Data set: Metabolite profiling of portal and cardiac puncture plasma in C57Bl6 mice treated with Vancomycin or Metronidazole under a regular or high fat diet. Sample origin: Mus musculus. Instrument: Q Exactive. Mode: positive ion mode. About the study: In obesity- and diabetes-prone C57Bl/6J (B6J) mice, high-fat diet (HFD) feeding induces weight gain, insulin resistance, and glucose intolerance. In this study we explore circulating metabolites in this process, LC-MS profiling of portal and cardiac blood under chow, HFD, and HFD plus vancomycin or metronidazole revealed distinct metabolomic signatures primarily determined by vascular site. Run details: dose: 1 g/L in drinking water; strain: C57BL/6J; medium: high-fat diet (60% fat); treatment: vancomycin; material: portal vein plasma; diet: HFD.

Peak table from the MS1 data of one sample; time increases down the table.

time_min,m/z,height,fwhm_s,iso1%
1.93,219.158,3.3e5,2,-
1.93,242.173,3.3e5,3,-
1.93,482.402,3.1e5,2,-
1.93,377.168,2.7e5,2,-
1.93,347.157,2.6e5,3,-
1.93,235.152,2.6e5,1,-
1.93,272.220,2.3e5,2,-
1.93,275.147,2.2e5,3,-
1.93,198.111,2.1e5,3,-
1.93,247.053,2.1e5,2,-
1.94,76.271,1.3e6,3,-
1.94,173.116,1.3e6,5,12
1.94,242.210,8.5e5,2,-
1.94,342.064,5.4e5,2,-
1.94,417.182,5.3e5,2,-
1.94,216.158,4.7e5,3,-
1.94,190.143,4.6e5,3,-
1.94,76.382,3.2e5,3,-
1.94,249.131,3.2e5,3,-
1.94,212.163,3.2e5,2,-
1.94,172.169,3.0e5,3,-
1.94,279.091,3.0e5,2,-
1.94,107.070,2.8e5,2,-
1.94,202.143,2.4e5,3,-
1.94,180.158,2.3e5,1,-
1.94,171.614,2.3e5,2,-
1.94,496.270,2.2e5,2,-
1.94,187.132,2.1e5,1,-
1.94,143.106,2.1e5,2,-
1.94,111.080,2.0e5,2,-
1.94,426.354,1.9e5,2,-
1.94,300.287,1.9e5,2,-
1.94,163.132,2.2e6,5,11
1.94,198.052,1.4e6,3,-
1.94,361.137,1.0e6,3,23
1.94,288.215,9.2e5,2,-
1.94,246.058,8.8e5,2,-
1.94,347.219,6.8e5,2,-
1.94,232.042,4.9e5,1,-
1.94,531.307,4.8e5,2,21
1.94,258.058,4.1e5,3,-
1.94,256.189,3.9e5,2,-
1.94,227.182,3.9e5,3,-
1.94,154.085,3.4e5,3,-
1.94,115.075,3.1e5,4,-
1.94,101.059,3.0e5,4,-
1.94,198.148,2.6e5,3,-
1.94,112.111,2.6e5,2,-
1.94,200.091,2.6e5,4,-
1.94,278.158,2.6e5,5,-
1.94,152.070,2.5e5,4,-
1.94,515.312,2.5e5,2,-
1.94,169.121,2.1e5,3,-
1.94,328.318,2.0e5,2,-
1.94,127.111,1.9e5,1,-
1.94,71.085,1.1e6,1,-
1.94,83.060,1.1e6,4,-
1.94,132.101,2.9e5,3,-
1.94,184.132,2.5e5,3,-
1.94,186.148,2.1e5,3,-
1.94,239.162,1.9e5,2,-
1.94,237.111,1.8e5,1,-
1.94,76.039,1.8e5,2,-
1.95,105.090,6.7e5,4,-
1.95,274.199,4.6e5,4,-
1.95,464.280,2.4e5,2,-
1.95,682.121,1.0e6,3,64
1.95,304.297,5.2e5,5,24
1.95,646.144,2.4e5,3,-
1.95,222.051,1.9e5,2,-
1.96,728.163,2.5e5,3,32
1.96,131.106,1.1e6,4,8
1.96,87.080,7.6e5,4,-
1.96,261.131,5.4e5,4,-
1.96,73.064,5.4e5,4,-
1.96,172.132,2.3e5,6,-
1.96,131.533,2.1e5,3,-
1.97,158.026,1.2e6,5,7
1.97,286.210,1.1e6,4,16
1.97,262.178,3.4e5,5,-
1.97,131.117,2.9e5,4,-
1.97,133.085,2.1e5,12,-
1.97,233.075,1.9e5,6,-
1.97,648.156,1.8e5,3,-
1.97,74.096,1.7e6,2,-
1.97,224.184,9.6e5,5,12
1.97,244.062,8.7e5,5,11
1.97,274.076,7.3e5,9,10
1.97,269.184,6.2e5,4,19
1.97,79.021,4.8e5,23,-
1.97,332.328,3.3e5,5,-
1.97,219.021,2.4e5,3,-
1.97,463.853,2.1e5,3,-
1.97,170.117,2.1e5,4,-
1.97,251.183,1.9e5,14,-
1.97,130.049,1.9e5,5,-
1.98,283.173,3.7e5,11,-
1.98,130.158,2.0e5,5,-
1.98,80.947,1.8e5,2,-
1.98,140.106,3.7e5,15,-
1.98,189.069,8.2e5,6,14
1.98,300.199,5.7e5,16,-
1.98,232.068,2.7e5,6,-
1.98,206.065,2.2e5,4,-
1.98,203.127,2.0e5,4,-
1.98,250.054,1.8e5,5,-
1.99,232.074,1.5e6,6,-
2.00,709.066,6.2e5,9,11
2.00,177.042,4.5e5,7,-
2.00,497.057,4.4e5,9,-
2.00,344.225,2.8e5,13,-
2.00,713.060,1.5e6,9,11
2.00,338.047,1.2e6,10,-
2.00,711.063,1.2e6,10,12
2.00,340.045,1.0e6,9,-
2.00,444.054,7.5e5,9,-
2.00,717.054,6.7e5,8,-
2.00,336.050,6.5e5,8,-
2.00,342.042,4.1e5,7,-
2.00,179.039,3.6e5,7,-
2.00,287.042,3.1e5,7,-
2.00,393.047,3.0e5,8,-
2.00,719.052,2.9e5,9,-
2.00,503.048,2.1e5,7,-
2.01,448.048,5.6e5,9,-
2.01,285.045,4.3e5,8,-
2.01,174.050,2.9e5,10,-
2.01,446.051,9.3e5,9,-
2.01,499.054,5.8e5,10,-
2.01,501.051,4.0e5,10,-
2.01,283.048,3.4e5,9,-
2.01,442.057,3.0e5,10,-
2.01,350.251,1.8e5,13,-
2.02,167.153,2.0e5,6,-
2.02,231.115,5.8e5,164,-
2.02,450.045,2.2e5,9,-
2.03,460.266,2.8e5,14,-
2.03,232.153,2.1e6,8,12
2.03,223.987,2.7e5,13,-
2.03,304.209,1.8e5,12,-
2.03,102.127,7.0e5,7,-
2.03,320.241,2.3e5,10,-
2.03,143.154,1.9e5,11,-
2.03,75.099,1.8e5,9,-
2.04,256.174,5.4e5,18,-
2.06,130.060,4.8e5,19,-
2.06,171.185,2.5e5,14,-
2.07,226.082,2.1e5,9,-
2.07,478.194,4.2e5,8,-
2.07,86.096,3.4e5,2,-
2.08,369.349,1.2e6,16,35
2.08,209.077,1.8e5,8,-
2.09,240.179,1.9e5,11,-
2.12,85.039,2.1e5,16,-
2.14,250.986,3.0e5,18,-
2.21,280.173,2.3e5,14,-
2.21,624.442,3.3e5,6,-
2.23,144.981,7.7e5,2,-
2.23,146.979,4.2e5,2,-
2.24,198.075,2.3e5,13,-
2.24,225.998,1.2e6,6,9
2.24,333.188,9.7e5,6,19
2.25,350.215,2.8e5,6,21
2.27,371.121,4.7e5,5,-
2.28,389.151,6.7e5,6,19
2.28,417.182,3.8e5,15,23
2.29,336.323,1.9e5,4,-
2.29,253.118,8.5e5,6,14
2.29,313.160,6.3e5,3,-
2.29,336.235,4.8e5,4,17
2.29,255.157,1.9e6,5,13
2.29,291.178,1.6e6,3,17
2.29,248.147,7.6e5,4,13
2.29,380.334,4.0e5,2,22
2.30,205.106,1.0e6,4,14
2.30,170.088,6.4e5,3,-
2.30,137.059,2.4e5,3,-
2.30,489.206,2.1e5,2,-
2.30,123.080,2.7e6,2,9
2.30,315.131,7.6e5,3,21
2.30,344.093,3.6e5,2,-
2.30,227.087,2.9e5,3,-
2.30,172.169,2.2e5,2,-
2.31,193.158,2.3e6,2,13
2.31,155.106,2.3e6,3,9
2.31,256.225,1.6e6,2,18
2.31,261.131,5.9e5,5,16
2.31,386.140,5.9e5,2,20
2.31,95.085,4.8e5,3,-
2.31,119.085,3.3e5,3,-
2.31,254.210,3.2e5,2,-
2.31,278.158,2.5e5,4,-
2.31,115.075,2.3e5,3,-
2.31,152.070,2.0e5,6,-
2.31,240.194,2.0e5,2,-
2.31,218.174,2.0e5,2,-
2.31,360.161,1.9e5,2,-
2.31,211.168,2.9e6,2,13
2.31,273.252,1.9e6,2,15
2.31,175.147,1.0e6,2,15
